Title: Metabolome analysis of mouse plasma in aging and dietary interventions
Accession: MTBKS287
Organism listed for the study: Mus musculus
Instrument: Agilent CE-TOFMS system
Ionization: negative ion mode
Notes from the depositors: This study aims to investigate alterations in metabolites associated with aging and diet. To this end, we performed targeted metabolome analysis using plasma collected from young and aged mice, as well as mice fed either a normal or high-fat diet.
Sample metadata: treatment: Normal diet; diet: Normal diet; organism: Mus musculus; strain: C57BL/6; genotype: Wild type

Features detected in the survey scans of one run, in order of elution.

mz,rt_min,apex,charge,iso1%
60.637,0.64,3.6e3,-,-
194.989,0.64,1.6e3,-,-
58.696,0.66,4.2e3,-,-
58.938,0.67,4.9e3,-,-
77.994,0.67,3.2e3,-,-
92.371,0.67,2.3e3,-,-
61.839,0.68,1.6e3,-,-
120.473,0.69,4.5e3,-,-
118.737,0.69,1.8e3,-,-
121.420,0.70,2.2e3,-,-
121.863,0.71,1.5e3,-,-
58.972,0.72,4.7e3,-,-
144.992,0.72,1.7e3,-,-
58.803,0.73,4.6e3,-,-
60.655,0.73,3.4e3,-,-
61.350,0.73,2.0e3,-,-
92.270,0.74,2.9e3,-,-
61.583,0.74,1.7e3,-,-
60.113,0.76,9.4e3,-,-
59.860,0.76,9.0e3,-,-
60.709,0.76,3.4e3,-,-
92.437,0.76,1.9e3,-,-
118.807,0.76,1.8e3,-,-
92.471,0.76,1.7e3,-,-
60.167,0.77,7.1e3,-,-
60.946,0.77,2.6e3,-,-
117.966,0.77,1.9e3,-,-
120.863,0.78,3.2e3,-,-
682.019,0.78,1.7e3,-,-
58.799,0.79,4.3e3,-,-
121.677,0.79,1.7e3,-,-
58.741,0.80,4.5e3,-,-
118.022,0.80,1.9e3,-,-
92.220,0.81,3.4e3,-,-
61.200,0.82,2.3e3,-,-
121.946,0.82,1.5e3,-,-
59.631,0.83,1.5e4,-,-
60.737,0.83,3.1e3,-,-
118.123,0.83,2.0e3,-,-
150.045,0.83,1.5e3,-,-
92.342,0.84,2.4e3,-,-
118.407,0.87,2.2e3,-,-
61.692,0.87,1.7e3,-,-
194.985,0.87,1.5e3,-,-
59.983,0.88,1.3e4,-,-
60.882,0.88,2.6e3,-,-
120.377,0.89,5.2e3,-,-
106.022,0.89,2.2e3,-,-
121.446,0.89,2.0e3,-,-
121.895,0.89,1.5e3,-,-
119.989,0.93,7.0e3,-,-
61.109,0.94,2.9e3,-,-
60.845,0.94,2.8e3,-,-
120.409,0.96,4.9e3,-,-
120.895,0.96,2.8e3,-,-
121.285,0.96,2.4e3,-,-
118.414,0.96,2.1e3,-,-
118.237,0.97,2.3e3,-,-
61.496,0.99,1.8e3,-,-
60.230,1.00,6.3e3,-,-
60.601,1.00,3.7e3,-,-
61.519,1.00,1.9e3,-,-
682.023,1.00,1.8e3,-,-
61.711,1.00,1.6e3,-,-
61.738,1.00,1.5e3,-,-
120.275,1.02,6.4e3,-,-
61.400,1.02,2.1e3,-,-
124.036,1.03,3.1e3,-,-
92.214,1.04,3.1e3,-,-
61.848,1.04,1.5e3,-,-
92.482,1.06,1.8e3,-,-
121.266,1.07,2.4e3,-,-
61.109,1.08,2.9e3,-,-
61.391,1.08,2.0e3,-,-
118.610,1.08,2.0e3,-,-
120.857,1.09,3.0e3,-,-
60.121,1.10,9.2e3,-,-
60.167,1.11,7.1e3,-,-
60.311,1.11,5.4e3,-,-
92.275,1.11,2.8e3,-,-
58.727,1.12,4.3e3,-,-
122.052,1.12,2.9e3,-,-
96.970,1.12,1.5e3,-,-
150.049,1.12,1.5e3,-,-
59.824,1.13,9.8e3,-,-
92.314,1.13,2.5e3,-,-
61.775,1.13,1.5e3,-,-
92.214,1.15,3.3e3,-,-
61.414,1.15,2.0e3,-,-
92.133,1.16,8.1e3,-,-
58.942,1.16,4.8e3,-,-
120.716,1.16,3.5e3,-,-
77.997,1.16,2.7e3,-,-
118.934,1.16,1.9e3,-,-
61.756,1.16,1.5e3,-,-
58.821,1.18,4.3e3,-,-
60.094,1.19,1.0e4,-,-
60.293,1.19,5.5e3,-,-
92.191,1.19,4.0e3,-,-
61.619,1.19,1.7e3,-,-
60.474,1.20,4.4e3,-,-
118.984,1.22,1.8e3,-,-
59.979,1.23,1.3e4,-,-
59.860,1.23,9.5e3,-,-
120.474,1.25,4.3e3,-,-
62.076,1.25,1.5e3,-,-
60.773,1.26,3.2e3,-,-
120.831,1.27,3.2e3,-,-
60.148,1.28,7.5e3,-,-
61.136,1.29,2.8e3,-,-
92.314,1.30,2.4e3,-,-
61.857,1.30,1.6e3,-,-
123.994,1.32,2.5e3,-,-
106.022,1.33,2.2e3,-,-
61.090,1.35,3.5e3,-,-
194.989,1.35,1.5e3,-,-
92.134,1.37,7.9e3,-,-
150.044,1.37,1.5e3,-,-
59.887,1.38,8.8e3,-,-
118.060,1.38,2.3e3,-,-
92.448,1.38,1.8e3,-,-
60.365,1.40,4.9e3,-,-
120.831,1.41,3.0e3,-,-
60.456,1.42,4.5e3,-,-
61.459,1.42,1.9e3,-,-
96.974,1.42,1.7e3,-,-
61.720,1.42,1.7e3,-,-
120.422,1.43,4.6e3,-,-
118.971,1.43,2.0e3,-,-
61.601,1.43,1.7e3,-,-
60.207,1.45,6.5e3,-,-
61.783,1.45,1.5e3,-,-
150.049,1.45,1.5e3,-,-
58.674,1.46,4.2e3,-,-
144.997,1.46,1.7e3,-,-
119.988,1.47,6.9e3,-,-
118.673,1.47,1.9e3,-,-
60.185,1.48,7.1e3,-,-
60.814,1.48,3.0e3,-,-
120.173,1.49,8.6e3,-,-
92.415,1.49,1.9e3,-,-
77.997,1.50,3.1e3,-,-
194.984,1.50,1.8e3,-,-
96.970,1.50,1.6e3,-,-
58.915,1.51,4.2e3,-,-
120.678,1.51,3.6e3,-,-
58.581,1.51,3.4e3,-,-
118.408,1.51,2.1e3,-,-
118.079,1.51,2.1e3,-,-
134.048,1.51,1.9e3,-,-
92.538,1.51,1.5e3,-,-
120.805,1.52,3.2e3,-,-
61.605,1.55,1.8e3,-,-
119.989,1.56,7.0e3,-,-
60.514,1.56,4.2e3,-,-
61.377,1.56,2.0e3,-,-
118.984,1.56,1.7e3,-,-
118.017,1.57,2.0e3,-,-
120.511,1.58,4.4e3,-,-
60.836,1.58,2.7e3,-,-
121.869,1.59,1.6e3,-,-
59.824,1.60,1.0e4,-,-
122.053,1.60,2.8e3,-,-
118.300,1.60,2.3e3,-,-
60.167,1.61,7.3e3,-,-
60.637,1.61,3.6e3,-,-
121.542,1.61,1.9e3,-,-
60.203,1.62,6.4e3,-,-
120.435,1.62,4.9e3,-,-
123.994,1.62,2.5e3,-,-
58.785,1.64,4.3e3,-,-
121.240,1.64,2.5e3,-,-
194.989,1.64,1.6e3,-,-
59.609,1.65,1.6e4,-,-
120.174,1.66,8.2e3,-,-
118.971,1.66,1.8e3,-,-
150.049,1.66,1.7e3,-,-
62.024,1.67,2.7e3,-,-
61.154,1.67,2.6e3,-,-
60.873,1.67,2.6e3,-,-
61.395,1.67,1.9e3,-,-
120.486,1.69,4.5e3,-,-
120.754,1.69,3.3e3,-,-
123.989,1.69,2.5e3,-,-
121.279,1.70,2.4e3,-,-
92.404,1.70,1.9e3,-,-
121.843,1.70,1.6e3,-,-
144.997,1.70,1.5e3,-,-
124.036,1.71,3.0e3,-,-
61.346,1.72,2.2e3,-,-
118.807,1.72,1.8e3,-,-
60.637,1.74,3.5e3,-,-
92.258,1.74,2.8e3,-,-
60.117,1.75,9.0e3,-,-
61.368,1.75,2.0e3,-,-
118.705,1.75,1.8e3,-,-
61.756,1.75,1.6e3,-,-
118.325,1.77,2.2e3,-,-
106.022,1.78,2.1e3,-,-
91.036,1.79,1.8e3,-,-
59.959,1.81,7.7e3,-,-
118.249,1.81,2.2e3,-,-
121.792,1.81,1.6e3,-,-
60.167,1.82,7.3e3,-,-
60.510,1.82,4.1e3,-,-
123.994,1.84,2.4e3,-,-
61.537,1.84,1.7e3,-,-
60.203,1.85,6.5e3,-,-
119.777,1.86,1.1e4,-,-
120.244,1.86,6.2e3,-,-
118.546,1.86,2.0e3,-,-
682.031,1.86,1.9e3,-,-
61.159,1.87,2.5e3,-,-
91.034,1.87,1.9e3,-,-
120.991,1.88,2.9e3,-,-
121.253,1.88,2.5e3,-,-
77.023,1.88,1.6e3,-,-
92.133,1.89,8.4e3,-,-
60.582,1.92,3.8e3,-,-
58.491,1.92,2.2e3,-,-
62.085,1.92,1.7e3,-,-
194.989,1.92,1.6e3,-,-
92.147,1.94,8.0e3,-,-
92.337,1.94,2.4e3,-,-
118.427,1.95,2.2e3,-,-
61.113,1.96,3.0e3,-,-
75.980,1.96,2.1e3,-,-
60.122,1.97,9.0e3,-,-
120.269,1.97,5.9e3,-,-
120.991,1.97,2.5e3,-,-
120.205,1.98,8.2e3,-,-
121.760,1.98,1.7e3,-,-
59.708,2.00,1.2e4,-,-
118.483,2.00,2.1e3,-,-
683.011,2.00,1.5e3,-,-
62.029,2.01,2.4e3,-,-
92.414,2.01,2.1e3,-,-
120.537,2.02,4.2e3,-,-
58.942,2.04,4.5e3,-,-
120.575,2.04,3.9e3,-,-
59.983,2.05,1.3e4,-,-
60.664,2.06,3.6e3,-,-
60.230,2.07,6.5e3,-,-
121.266,2.07,2.4e3,-,-
118.927,2.07,1.8e3,-,-
92.382,2.08,2.2e3,-,-
59.979,2.09,1.2e4,-,-
120.908,2.09,2.9e3,-,-
96.970,2.09,1.6e3,-,-
61.811,2.09,1.5e3,-,-
121.228,2.10,2.6e3,-,-
60.167,2.11,6.9e3,-,-
120.460,2.13,4.7e3,-,-
120.754,2.13,3.3e3,-,-
61.528,2.13,1.8e3,-,-
118.401,2.14,2.2e3,-,-
150.049,2.14,1.7e3,-,-
194.984,2.14,1.7e3,-,-
60.804,2.15,3.0e3,-,-
60.338,2.16,5.4e3,-,-
58.561,2.16,3.2e3,-,-
118.540,2.16,2.0e3,-,-
61.583,2.17,1.7e3,-,-
120.613,2.18,3.9e3,-,-
118.971,2.18,2.0e3,-,-
118.357,2.19,2.2e3,-,-
120.831,2.20,3.0e3,-,-
61.820,2.20,1.5e3,-,-
123.989,2.21,2.5e3,-,-
120.512,2.24,4.2e3,-,-
60.148,2.25,7.6e3,-,-
60.121,2.26,8.9e3,-,-
121.368,2.26,2.4e3,-,-
118.117,2.27,2.2e3,-,-
118.452,2.27,2.1e3,-,-
61.601,2.27,1.8e3,-,-
61.191,2.28,2.5e3,-,-
59.983,2.29,1.3e4,-,-
150.044,2.30,1.5e3,-,-
61.647,2.30,1.5e3,-,-
60.220,2.31,6.6e3,-,-
118.307,2.31,2.4e3,-,-
59.672,2.33,1.4e4,-,-
60.167,2.33,7.2e3,-,-
60.745,2.33,3.1e3,-,-
118.794,2.33,1.8e3,-,-
61.674,2.33,1.6e3,-,-
120.173,2.34,8.2e3,-,-
60.591,2.35,3.7e3,-,-
121.343,2.35,2.2e3,-,-
60.420,2.36,4.6e3,-,-
58.741,2.36,4.3e3,-,-
121.279,2.36,2.3e3,-,-
194.989,2.36,1.6e3,-,-
60.185,2.37,7.1e3,-,-
92.314,2.37,2.5e3,-,-
59.725,2.38,1.3e4,-,-
60.564,2.38,3.9e3,-,-
118.275,2.39,2.2e3,-,-
58.776,2.40,4.3e3,-,-
118.161,2.40,2.2e3,-,-
61.263,2.41,2.2e3,-,-
61.441,2.41,1.9e3,-,-
121.651,2.41,1.8e3,-,-
61.145,2.43,2.5e3,-,-
119.989,2.44,7.0e3,-,-
60.764,2.44,3.3e3,-,-
134.044,2.44,2.5e3,-,-
61.711,2.45,1.6e3,-,-
61.802,2.45,1.5e3,-,-
60.094,2.46,1.0e4,-,-
59.946,2.46,7.9e3,-,-
58.750,2.46,4.4e3,-,-
60.963,2.47,2.6e3,-,-
61.489,2.47,1.8e3,-,-
92.148,2.49,8.1e3,-,-
120.946,2.49,2.8e3,-,-
121.683,2.49,1.7e3,-,-
75.983,2.49,1.5e3,-,-
106.022,2.50,2.0e3,-,-
61.519,2.50,1.8e3,-,-
59.635,2.51,1.6e4,-,-
92.292,2.51,2.9e3,-,-
60.113,2.53,9.1e3,-,-
60.546,2.53,4.1e3,-,-
682.022,2.53,1.9e3,-,-
59.739,2.54,1.2e4,-,-
60.234,2.54,6.2e3,-,-
194.984,2.54,1.6e3,-,-
92.191,2.55,4.0e3,-,-
92.258,2.55,3.3e3,-,-
124.036,2.55,2.9e3,-,-
92.314,2.55,2.8e3,-,-
61.304,2.55,2.1e3,-,-
61.113,2.56,2.9e3,-,-
121.445,2.56,2.1e3,-,-
60.406,2.57,4.8e3,-,-
60.185,2.58,7.2e3,-,-
58.848,2.58,4.5e3,-,-
60.727,2.58,3.1e3,-,-
61.655,2.58,1.6e3,-,-
121.137,2.59,3.2e3,-,-
60.130,2.60,8.7e3,-,-
121.163,2.61,3.0e3,-,-
61.250,2.61,2.3e3,-,-
118.136,2.63,2.1e3,-,-
77.995,2.65,3.7e3,-,-
120.754,2.65,3.2e3,-,-
134.044,2.66,2.3e3,-,-
144.991,2.66,1.6e3,-,-
59.983,2.67,1.4e4,-,-
58.874,2.67,4.6e3,-,-
121.849,2.67,1.6e3,-,-
119.822,2.68,9.5e3,-,-
144.996,2.68,1.6e3,-,-
121.144,2.70,3.2e3,-,-
60.872,2.70,2.7e3,-,-
60.845,2.70,2.7e3,-,-
120.985,2.70,2.6e3,-,-
194.989,2.72,1.5e3,-,-
137.048,2.73,2.2e3,-,-
121.792,2.73,1.6e3,-,-
60.167,2.74,7.3e3,-,-
61.820,2.74,1.5e3,-,-
92.336,2.75,2.6e3,-,-
121.368,2.75,2.2e3,-,-
58.469,2.75,1.7e3,-,-
112.988,2.75,1.6e3,-,-
60.230,2.76,6.5e3,-,-
60.203,2.76,6.4e3,-,-
61.090,2.76,3.5e3,-,-
60.809,2.76,3.0e3,-,-
60.650,2.77,3.5e3,-,-
91.034,2.78,1.7e3,-,-
61.743,2.78,1.6e3,-,-
92.133,2.79,8.4e3,-,-
121.292,2.80,2.4e3,-,-
61.245,2.83,2.4e3,-,-
60.139,2.84,8.6e3,-,-
123.990,2.84,2.4e3,-,-
118.010,2.84,1.9e3,-,-
150.049,2.84,1.6e3,-,-
61.765,2.84,1.5e3,-,-
61.944,2.84,1.5e3,-,-
59.983,2.86,1.3e4,-,-
60.166,2.86,7.5e3,-,-
60.854,2.86,2.8e3,-,-
61.300,2.86,2.2e3,-,-
61.464,2.86,1.9e3,-,-
121.670,2.86,1.9e3,-,-
96.974,2.86,1.5e3,-,-
194.984,2.87,1.8e3,-,-
61.747,2.88,1.6e3,-,-
61.273,2.89,2.2e3,-,-
60.113,2.90,9.1e3,-,-
118.540,2.90,2.0e3,-,-
58.910,2.92,4.4e3,-,-
92.269,2.92,2.8e3,-,-
121.599,2.92,1.8e3,-,-
118.819,2.93,1.8e3,-,-
